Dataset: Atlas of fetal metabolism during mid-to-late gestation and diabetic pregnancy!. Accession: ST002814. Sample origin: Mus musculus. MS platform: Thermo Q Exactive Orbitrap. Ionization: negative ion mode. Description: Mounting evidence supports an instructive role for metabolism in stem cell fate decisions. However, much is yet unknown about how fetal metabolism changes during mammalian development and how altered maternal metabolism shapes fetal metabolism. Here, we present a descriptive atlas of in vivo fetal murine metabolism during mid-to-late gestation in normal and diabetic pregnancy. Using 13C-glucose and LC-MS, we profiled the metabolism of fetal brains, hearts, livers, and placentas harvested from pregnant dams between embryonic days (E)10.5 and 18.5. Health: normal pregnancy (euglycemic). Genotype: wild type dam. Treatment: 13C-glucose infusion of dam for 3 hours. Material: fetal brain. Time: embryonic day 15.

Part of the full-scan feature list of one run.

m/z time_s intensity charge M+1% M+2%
193.1069 1040 2.2e4 - - -
802.5852 1040 2.2e4 - - -
740.5851 1040 2.1e4 - - -
724.6112 1040 2.0e4 - - -
220.9275 1040 1.7e4 - - -
626.7183 1040 1.4e4 - - -
182.9356 1044 8.1e4 - - -
644.6905 1044 2.1e4 - - -
116.9390 1044 2.0e4 - - -
561.7134 1044 2.0e4 - - -
504.7544 1044 1.9e4 - - -
566.7173 1044 1.8e4 - - -
612.6898 1044 1.5e4 - - -
526.7622 1044 1.1e4 - - -
509.7310 1047 2.0e4 - - -
600.7022 1047 1.7e4 - - -
237.1335 1047 1.6e4 - - -
94.9682 1051 1.8e4 - - -
182.9877 1055 8.0e4 - - -
650.5949 1055 1.3e4 - - -
522.7255 1055 1.2e4 - - -
609.6859 1055 1.2e4 - - -
184.9877 1058 2.9e4 - - -
712.5956 1058 1.9e4 - - -
281.2480 1058 1.1e4 - - -
183.0302 1062 7.3e4 - - -
161.0030 1062 3.7e4 - - -
185.0279 1062 2.4e4 - - -
440.7691 1062 1.4e4 - - -
396.7953 1065 1.4e4 - - -
276.8948 1065 1.3e4 - - -
736.6400 1065 1.1e4 - - -
340.8291 1068 2.2e4 - - -
514.7085 1068 1.5e4 - - -
222.0200 1068 1.3e4 - - -
314.8504 1072 3.3e4 - - -
470.7601 1072 1.8e4 - - -
498.7358 1072 1.8e4 - - -
370.8040 1072 1.5e4 - - -
117.9534 1072 1.5e4 - - -
365.9657 1072 1.3e4 - - -
81.9687 1072 1.1e4 - - -
238.8841 1076 3.3e4 - - -
184.8937 1076 2.8e4 - - -
294.8508 1076 2.7e4 - - -
184.9345 1076 2.6e4 - - -
336.8080 1076 2.2e4 - - -
380.8218 1076 1.9e4 - - -
324.8554 1076 1.9e4 - - -
392.7737 1076 1.9e4 - - -
354.8182 1076 1.6e4 - - -
182.9494 1076 1.4e4 - - -
161.9435 1076 1.4e4 - - -
272.8370 1076 1.2e4 - - -
182.8975 1079 8.0e4 - - -
254.8622 1079 5.8e4 - - -
298.8760 1079 3.2e4 - - -
442.7681 1079 2.4e4 - - -
458.7430 1079 1.4e4 - - -
362.8199 1079 1.2e4 - - -
240.8822 1079 1.1e4 - - -
360.8243 1082 3.7e4 - - -
376.7987 1082 3.2e4 - - -
482.7611 1082 1.8e4 - - -
338.8443 1082 1.6e4 - - -
256.8952 1082 1.6e4 - - -
266.8922 1082 1.5e4 - - -
190.8908 1082 1.4e4 - - -
256.8626 1082 1.3e4 - - -
328.8489 1082 1.2e4 - - -
343.9581 1082 1.1e4 - - -
210.9252 1086 5.5e4 - - -
278.8769 1086 5.5e4 - - -
216.9303 1086 4.5e4 - - -
222.9098 1086 4.0e4 - - -
320.8331 1086 3.2e4 - - -
426.7946 1086 2.2e4 - - -
364.8479 1086 1.7e4 - - -
432.8144 1086 1.4e4 - - -
280.8748 1086 1.4e4 - - -
192.9148 1086 1.3e4 - - -
354.8299 1086 1.2e4 - - -
292.8743 1086 1.2e4 - - -
157.9391 1086 1.1e4 - - -
287.9920 1086 1.1e4 - - -
466.7873 1086 1.0e4 - - -
344.8503 1089 3.4e4 - - -
282.9026 1089 2.4e4 - - -
250.9181 1089 1.9e4 - - -
240.9211 1089 1.8e4 - - -
174.9171 1089 1.4e4 - - -
187.9333 1089 1.4e4 - - -
196.9310 1089 1.3e4 - - -
224.9082 1089 1.1e4 - - -
244.9052 1093 1.1e5 - - -
238.8883 1093 6.7e4 - - -
270.8926 1093 5.3e4 - - -
304.8598 1093 2.3e4 - - -
330.8589 1093 2.2e4 - - -
322.8705 1093 1.5e4 - - -
410.8213 1093 1.3e4 - - -
352.8404 1093 1.3e4 - - -
205.9312 1093 1.1e4 - - -
316.8919 1093 1.1e4 - - -
310.8769 1097 4.6e4 - - -
288.8945 1097 2.9e4 - - -
370.8519 1097 2.3e4 - - -
328.8778 1097 2.1e4 - - -
350.8693 1097 1.8e4 - - -
392.8330 1097 1.6e4 - - -
327.9844 1097 1.5e4 - - -
178.9021 1100 2.0e4 - - -
325.1836 1100 1.2e4 - - -
103.9975 1104 1.8e4 - - -
94.9815 1104 1.5e4 - - -
183.0300 1111 7.5e4 - - -
206.9487 1114 5.5e4 - - -
154.9460 1114 2.5e4 - - -
266.9288 1114 1.9e4 - - -
166.9561 1121 6.8e4 - - -
178.9744 1121 2.9e4 - - -
122.9662 1129 2.0e5 - - -
182.9380 1129 6.2e4 - - -
143.9142 1129 2.0e4 - - -
94.9823 1129 1.1e4 - - -
182.9959 1132 2.6e4 - - -
182.9268 1132 1.3e4 - - -
195.9048 1132 1.2e4 - - -
312.9012 1136 1.9e4 - - -
171.9590 1136 1.5e4 - - -
288.8861 1136 1.3e4 - - -
206.9364 1139 1.7e4 - - -
300.9160 1139 1.2e4 - - -
184.9667 1143 1.1e5 - - -
94.9691 1143 1.5e4 - - -
78.9576 1143 1.5e4 - - -
183.0273 1146 7.3e4 - - -
162.9591 1146 3.2e4 - - -
376.8596 1146 2.5e4 - - -
94.9817 1146 1.3e4 - - -
182.9911 1150 7.3e4 - - -
176.9408 1150 2.6e4 - - -
184.9362 1150 1.8e4 - - -
260.9232 1150 1.3e4 - - -
234.9441 1153 2.9e4 - - -
184.9861 1153 2.5e4 - - -
158.9427 1157 1.9e4 - - -
194.9634 1157 1.9e4 - - -
194.9513 1160 1.2e5 - - -
182.8984 1160 7.8e4 - - -
276.9008 1160 1.8e4 - - -
255.9180 1164 1.7e4 - - -
165.9421 1164 1.6e4 - - -
95.0030 1164 1.5e4 - - -
352.8935 1167 1.3e4 - - -
120.9709 1171 1.7e5 - - -
200.9564 1171 5.4e4 - - -
182.9303 1171 4.5e4 - - -
320.8900 1171 1.4e4 - - -
182.9875 1174 6.4e4 - - -
294.9109 1174 3.6e4 - - -
189.9576 1174 1.5e4 - - -
224.9148 1174 1.5e4 - - -
160.9635 1178 2.3e4 - - -
296.8816 1178 1.6e4 - - -
248.9269 1178 1.1e4 - - -
184.9890 1182 2.1e4 - - -
173.9689 1182 1.6e4 - - -
182.9377 1185 5.6e4 - - -
370.8919 1185 1.3e4 - - -
118.0076 1185 1.3e4 - - -
94.9820 1185 1.1e4 - - -
254.9304 1189 2.1e4 - - -
118.9501 1192 1.7e4 - - -
224.9470 1192 1.2e4 - - -
123.9451 1195 2.0e4 - - -
182.9269 1195 1.2e4 - - -
183.0273 1202 7.2e4 - - -
182.8957 1202 6.7e4 - - -
182.9976 1202 2.1e4 - - -
184.8916 1202 2.0e4 - - -
184.9510 1206 1.9e4 - - -
256.9154 1206 1.5e4 - - -
334.8928 1206 1.4e4 - - -
192.9185 1206 1.1e4 - - -
182.9556 1209 5.8e4 - - -
300.9039 1209 1.4e4 - - -
254.9185 1213 1.5e5 - - -
182.8985 1213 8.7e4 - - -
184.8946 1213 2.8e4 - - -
181.9576 1220 1.5e4 - - -
412.8680 1220 1.1e4 - - -
505.9866 1220 1.0e4 - - -
198.9485 1230 1.8e4 - - -
183.0295 1234 7.8e4 - - -
232.9363 1234 1.3e4 - - -
258.9473 1237 1.5e4 - - -
330.9208 1241 2.0e4 - - -
182.8961 1244 7.3e4 - - -
312.9092 1244 2.5e4 - - -
306.8966 1244 1.9e4 - - -
76.9899 1244 1.7e4 - - -
394.8586 1244 1.4e4 - - -
272.9290 1244 1.0e4 - - -
410.8346 1248 1.4e4 - - -
316.8813 1248 1.3e4 - - -
182.9993 1248 1.3e4 - - -
158.9748 1251 2.9e4 - - -
134.9842 1254 6.1e4 - - -
192.9748 1254 2.5e4 - - -
208.9527 1254 1.2e4 - - -
182.9822 1254 1.2e4 - - -
183.0297 1258 7.2e4 - - -
182.9374 1258 7.1e4 - - -
268.9199 1258 1.5e4 - - -
75.9932 1258 1.4e4 - - -
96.9587 1258 1.3e4 - - -
182.9303 1262 3.2e4 - - -
234.9319 1262 2.0e4 - - -
350.8937 1262 1.4e4 - - -
183.0272 1265 7.2e4 - - -
185.0251 1265 2.4e4 - - -
184.8916 1265 2.0e4 - - -
276.9255 1265 2.0e4 - - -
117.0394 1265 1.2e4 - - -
232.9488 1269 2.5e4 - - -
184.9311 1269 1.9e4 - - -
136.9482 1269 1.5e4 - - -
290.9271 1272 1.2e4 - - -
154.9709 1276 4.5e4 - - -
95.0034 1276 1.5e4 - - -
168.9599 1279 5.8e4 - - -
251.9465 1279 2.9e4 - - -
184.9884 1282 2.4e4 - - -
372.8755 1282 2.3e4 1 27 36
272.9160 1286 2.3e4 - - -
184.9856 1286 2.0e4 - - -
292.9157 1286 2.0e4 - - -
184.9533 1286 1.4e4 - - -
133.0169 1289 1.9e4 - - -
154.9584 1293 6.7e4 - - -
182.9870 1296 6.0e4 - - -
288.0697 1296 1.5e4 - - -
94.9823 1296 1.3e4 - - -
245.9768 1296 1.2e4 - - -
252.9430 1300 3.0e4 - - -
152.9699 1300 1.5e4 - - -
83.9927 1300 1.2e4 - - -
183.0270 1310 7.3e4 - - -
182.8958 1310 6.8e4 - - -
185.0270 1310 2.6e4 - - -
182.9916 1313 5.9e4 - - -
182.9380 1313 5.3e4 - - -
212.9494 1313 3.1e4 - - -
138.9815 1313 1.5e4 - - -
133.9837 1313 1.2e4 - - -
74.9924 1317 9.7e4 - - -
243.9798 1317 3.2e4 - - -
152.9258 1320 1.1e4 - - -
328.8872 1324 2.1e4 - - -
388.8529 1327 1.7e4 - - -
141.9650 1334 2.2e4 - - -
228.9267 1334 1.8e4 - - -
183.0292 1337 7.4e4 - - -
182.8952 1337 4.9e4 - - -
152.9822 1337 4.4e4 1 13 -
216.9147 1337 2.1e4 - - -
112.9345 1337 2.0e4 - - -
348.8604 1337 1.7e4 - - -
176.9347 1348 3.1e4 - - -
256.8902 1348 2.9e4 - - -
322.8613 1351 1.2e4 - - -
268.0706 1355 3.5e4 1 19 -
168.9475 1355 1.4e4 - - -
284.0479 1355 1.4e4 - - -
174.9732 1355 1.2e4 - - -
134.9805 1355 1.1e4 - - -
334.0421 1355 1.1e4 - - -
140.9642 1358 1.7e5 - - -
134.9597 1358 7.0e4 - - -
148.9605 1358 6.4e4 1 15 -
114.9502 1358 5.2e4 - - -
132.9829 1358 4.1e4 - - -
280.9050 1358 4.0e4 - - -
214.9328 1358 3.3e4 - - -
190.9177 1358 3.2e4 - - -
188.9533 1358 3.1e4 - - -
172.9755 1358 2.7e4 - - -
142.9618 1358 2.2e4 - - -
238.9479 1358 2.1e4 1 27 -
83.0237 1358 1.9e4 - - -
174.9400 1358 1.8e4 - - -
125.0342 1358 1.7e4 - - -
150.9367 1358 1.6e4 - - -
148.0503 1358 1.2e4 - - -
97.0393 1358 1.1e4 - - -
99.0185 1358 1.0e4 - - -
222.9142 1362 1.2e5 - - -
180.9570 1362 1.1e5 - - -
246.9292 1362 6.3e4 - - -
109.0393 1362 3.0e4 - - -
262.9070 1362 2.4e4 - - -
136.0502 1362 1.8e4 - - -
290.0163 1362 1.7e4 - - -
122.0345 1362 1.1e4 - - -
371.9648 1362 1.0e4 - - -
188.9382 1365 1.4e5 - - -
106.0396 1365 3.7e4 - - -
121.0393 1365 2.1e4 - - -
305.9938 1365 2.0e4 - - -
228.9311 1369 8.1e4 - - -
182.9546 1369 7.3e4 - - -
354.8778 1369 5.6e4 - - -
179.0548 1369 3.8e4 - - -
294.9029 1369 2.5e4 - - -
184.9530 1369 1.7e4 - - -
316.0440 1369 1.5e4 - - -
291.1996 1369 1.3e4 - - -
311.1680 1372 2.1e5 1 19 6
325.1834 1372 1.9e5 1 20 5
116.9271 1372 1.6e5 - - -
339.1988 1372 4.4e4 - - -
336.8673 1372 2.7e4 - - -
184.9364 1372 1.7e4 - - -
377.9819 1372 1.6e4 - - -
498.8267 1372 1.4e4 - - -
436.8259 1372 1.3e4 - - -
372.9137 1372 1.3e4 - - -
207.1381 1372 1.3e4 - - -
234.1491 1372 1.2e4 - - -
520.8081 1372 1.1e4 - - -
447.9950 1372 1.0e4 - - -
328.9242 1375 2.1e5 1 19 -
406.9013 1375 1.8e5 1 20 10
194.9047 1375 1.6e5 - - -
235.1206 1375 1.1e5 1 14 -
314.8854 1375 9.7e4 - - -
297.1523 1375 9.4e4 1 17 -
174.9535 1375 6.4e4 - - -
292.1912 1375 6.3e4 1 20 -
182.9386 1375 6.2e4 - - -
392.8624 1375 5.7e4 1 18 -
265.1474 1375 4.4e4 - - -
221.1537 1375 4.3e4 - - -
332.8955 1375 4.0e4 - - -
272.0182 1375 2.7e4 - - -
207.0109 1375 2.5e4 - - -
195.9047 1375 2.4e4 - - -
235.1330 1375 1.9e4 - - -
488.8760 1375 1.9e4 - - -
315.8846 1375 1.9e4 - - -
277.1838 1375 1.8e4 - - -
388.8909 1375 1.6e4 - - -
361.2592 1375 1.3e4 - - -
299.2585 1375 1.3e4 - - -
525.9718 1375 1.2e4 - - -
192.9103 1375 1.0e4 - - -
154.9459 1378 1.2e5 - - -
173.9563 1378 1.1e5 1 11 -
189.1305 1378 5.2e4 - - -
312.0104 1378 4.2e4 - - -
194.9390 1378 3.4e4 - - -
414.8441 1378 3.3e4 - - -
490.8728 1378 3.0e4 - - -
276.1961 1378 2.8e4 - - -
184.9511 1378 2.4e4 - - -
485.1325 1378 2.4e4 - - -
148.9511 1378 2.3e4 - - -
117.9273 1378 2.2e4 - - -
79.9555 1378 2.0e4 - - -
492.8703 1378 2.0e4 - - -
253.1439 1378 1.9e4 - - -
499.1481 1378 1.8e4 - - -
210.9306 1378 1.5e4 - - -
313.9302 1378 1.3e4 - - -
166.0457 1378 1.2e4 - - -
354.9031 1378 1.1e4 - - -
155.9456 1378 1.1e4 - - -
199.0062 1378 1.0e4 - - -
232.9238 1382 1.2e5 - - -
235.1807 1382 9.7e4 1 14 -
205.1587 1382 4.3e4 - - -
134.9717 1382 4.1e4 - - -
208.9336 1382 3.7e4 - - -
310.9013 1382 2.5e4 - - -
278.1867 1382 2.2e4 - - -
160.0753 1382 2.1e4 - - -
94.9682 1382 1.9e4 - - -
233.9234 1382 1.9e4 - - -
484.8782 1382 1.8e4 - - -
96.9834 1382 1.8e4 - - -
247.1810 1382 1.6e4 - - -
236.1647 1382 1.6e4 - - -
182.9429 1382 1.6e4 - - -
166.0757 1382 1.5e4 - - -
156.9537 1382 1.4e4 - - -
292.8907 1382 1.3e4 - - -
133.0644 1382 1.2e4 - - -
167.0524 1382 1.2e4 - - -
195.1017 1382 1.2e4 - - -
